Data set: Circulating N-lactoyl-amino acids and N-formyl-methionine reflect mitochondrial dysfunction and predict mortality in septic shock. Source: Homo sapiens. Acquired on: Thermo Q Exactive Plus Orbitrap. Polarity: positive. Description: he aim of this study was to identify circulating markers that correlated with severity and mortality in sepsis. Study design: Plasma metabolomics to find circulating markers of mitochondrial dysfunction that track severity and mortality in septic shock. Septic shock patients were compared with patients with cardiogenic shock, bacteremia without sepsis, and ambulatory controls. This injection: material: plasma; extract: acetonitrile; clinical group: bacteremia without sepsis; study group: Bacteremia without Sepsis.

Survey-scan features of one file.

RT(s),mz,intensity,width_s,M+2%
190,267.059,2.9e5,5,-
190,96.922,2.3e5,11,-
190,82.945,2.2e5,8,-
190,396.162,2.0e5,6,-
190,88.112,1.8e5,4,-
190,195.077,6.7e4,18,-
190,176.071,4.4e4,6,-
191,245.077,1.1e6,7,-
191,370.172,5.6e5,9,-
191,628.382,4.8e5,16,-
191,399.202,4.5e5,9,-
191,193.163,2.7e5,6,-
191,251.102,1.7e5,7,-
191,184.064,1.5e5,7,-
191,288.207,1.3e5,11,-
191,585.359,1.1e5,14,-
191,484.303,9.8e4,11,-
191,402.285,9.0e4,11,-
191,454.186,8.5e4,6,-
191,528.262,8.2e4,8,-
191,360.274,8.1e4,7,-
191,600.346,7.9e4,6,-
191,96.008,7.4e4,5,-
191,399.162,7.4e4,5,-
191,98.919,6.7e4,6,-
193,86.071,1.9e5,5,-
193,297.122,1.3e5,8,-
193,483.635,1.3e5,14,-
194,650.396,5.7e5,14,-
194,672.409,4.7e5,13,-
194,114.056,3.4e5,9,-
194,152.022,3.1e5,9,-
194,694.923,2.8e5,11,-
194,738.949,2.3e5,11,-
194,256.300,1.6e5,108,-
194,450.202,7.5e4,6,-
195,172.119,1.0e6,11,-
195,268.104,7.1e5,11,-
195,249.107,6.8e5,7,-
195,371.167,5.2e5,9,-
